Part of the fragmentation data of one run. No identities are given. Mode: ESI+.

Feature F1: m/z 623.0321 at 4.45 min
123.0778=59.4 131.9571=58.4 136.0717=50.0 173.1259=66.7 213.1195=71.9 231.0605=56.3 251.9051=75.0 278.8605=49.0 306.9106=62.5 325.0657=53.1 360.0645=49.0 387.1893=50.0 390.8791=49.0 393.2093=50.0 394.8391=60.4 412.4761=55.2 418.1886=57.3 458.8462=53.1 518.7556=49.0 539.9865=52.1 558.0239=78.2 623.0381=100.0

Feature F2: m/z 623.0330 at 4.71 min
133.0852=63.8 178.1207=65.7 183.0360=69.5 201.1250=61.9 215.1336=84.7 223.1663=53.3 228.1414=49.5 260.0311=71.4 274.1366=72.4 310.1509=47.6 339.1139=54.3 374.1224=55.2 391.2917=61.9 429.0969=71.4 440.2001=47.6 477.9742=52.4 493.0731=44.7 507.0093=47.6 527.9191=46.6 544.9409=54.3 579.1009=48.5 623.0275=100.0

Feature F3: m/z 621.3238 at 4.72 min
159.0935=86.1 180.0415=72.3 189.0883=72.3 199.1416=90.8 201.1187=73.8 231.0936=100.0 235.0847=80.0 270.1422=75.4 328.1049=81.5 339.2896=76.9 340.1507=98.4 342.1592=73.8 391.2012=90.8 398.2156=83.1 408.9144=83.1 448.8764=80.0 504.2780=83.1 508.2679=86.1 510.0802=80.0 582.8720=75.4 605.9498=78.5 607.9302=72.3

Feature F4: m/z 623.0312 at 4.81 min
112.0851=38.4 122.0566=59.0 155.0821=35.1 164.9155=37.8 211.1390=45.0 243.0889=35.1 246.1577=38.4 287.9497=46.4 328.0869=35.8 357.2144=35.1 359.0202=38.4 379.1534=34.4 382.1633=36.4 420.0973=41.7 448.0723=39.1 450.1999=45.7 497.7236=41.7 514.2689=43.7 516.2409=42.4 605.9530=55.0 607.9592=100.0 623.0400=72.2

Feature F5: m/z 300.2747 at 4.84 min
112.1208=13.7 130.0911=13.1 135.9626=11.3 140.1413=100.0 141.1431=34.3 154.0761=14.3 160.1106=16.3 167.9906=11.1 171.1287=12.5 185.0776=12.3 207.1227=14.9 209.1511=16.5 218.9073=13.1 222.1399=11.9 229.1183=12.5 235.1625=13.3 256.2269=13.1 258.2484=21.6 263.7291=11.1 264.2280=13.1 264.7356=12.7 271.0839=15.5

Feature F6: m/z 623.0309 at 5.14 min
133.0828=88.4 177.1100=73.9 199.0769=82.6 209.1215=87.0 265.2596=81.2 281.1754=72.5 323.2254=82.6 341.1997=91.3 382.1861=69.6 414.3185=71.1 435.2293=82.6 440.9840=85.6 488.9933=81.2 490.8414=71.1 493.0195=100.0 502.3239=75.4 510.2906=76.8 514.0113=81.2 539.9944=75.4 540.3926=79.7 541.0285=71.1 608.7532=75.4

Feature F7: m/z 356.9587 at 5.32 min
82.8783=4.4 97.0127=5.3 99.0478=5.3 105.0331=36.0 106.0393=4.4 120.0198=26.6 121.0260=4.7 141.0005=8.3 153.9896=4.0 166.0763=5.4 168.9931=100.0 169.9960=10.2 170.9935=6.4 179.9052=3.9 195.0777=21.3 196.0802=6.0 196.1008=5.5 197.0570=7.6 226.9925=4.5 267.1278=5.5 289.0906=4.6 340.2308=4.6

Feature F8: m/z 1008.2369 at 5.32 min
173.0863=6.9 337.2438=19.4 371.2358=9.4 412.2807=100.0 413.2899=7.7 415.2860=8.0 427.6848=11.1 430.2928=91.9 431.2961=22.0 448.2996=70.9 449.3045=18.4 465.3365=7.3 466.3121=61.4 467.3214=14.5 468.3225=14.7 538.9376=7.7 542.9092=7.7 584.8838=8.3 588.9245=8.9 600.8328=6.9 799.4551=7.3 1004.4681=11.2

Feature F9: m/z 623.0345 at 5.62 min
173.0501=84.1 201.1640=72.5 251.1233=71.0 286.1312=87.0 300.2981=66.7 301.1531=68.1 320.3020=92.7 330.0381=76.8 339.2899=72.5 349.9552=72.5 353.1346=78.3 354.9638=85.5 423.1591=69.5 426.9996=81.1 435.0436=72.5 472.2503=95.7 495.0310=69.5 495.1637=75.4 502.2759=87.0 565.9539=68.1 588.8874=91.3 623.0284=100.0

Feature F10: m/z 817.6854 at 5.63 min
104.1065=9.6 136.0602=8.3 143.0747=10.4 168.9946=10.6 184.0714=100.0 185.0732=7.2 209.0041=7.4 209.9766=7.9 324.2741=9.1 337.1110=9.6 339.3140=8.3 352.2125=9.6 412.2542=7.4 437.1906=8.2 460.2868=8.2 547.8597=10.0 614.6348=7.4 675.1282=11.4 726.9340=10.6 746.0808=7.7 815.7444=10.8 817.6841=15.2

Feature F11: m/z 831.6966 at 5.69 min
184.0719=100.0 185.0715=28.5 186.0934=7.2 187.0737=6.0 198.9735=7.7 233.1048=11.5 282.2804=6.4 413.0699=7.5 419.1732=6.1 437.1983=8.5 545.1967=6.1 576.0867=8.0 619.0094=7.3 644.7336=5.9 648.5909=6.8 652.3632=6.5 689.6547=9.0 690.6351=6.5 725.8089=6.5 768.5653=6.1 829.6860=6.8 831.6893=9.7

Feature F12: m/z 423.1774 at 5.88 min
98.9906=8.7 107.0457=7.4 108.0930=8.1 142.9370=100.0 144.9298=11.3 172.9820=7.0 184.0703=13.4 200.0544=6.4 232.0859=6.8 237.1528=6.4 250.0751=8.1 270.0735=6.2 306.3187=8.3 313.2008=6.4 322.9650=10.0 331.2114=6.8 335.1862=7.4 337.1983=12.7 340.0921=7.0 351.2987=8.3 379.2308=7.1 421.2226=8.0

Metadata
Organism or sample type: Homo sapiens
Instrument: maXis
Material: cystic fibrosis sputum
Clinical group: cystic fibrosis
Treatment: culture in medium at set pH
Dose: pH 5.5
Title: WinCF pH Experiment Dec 2015
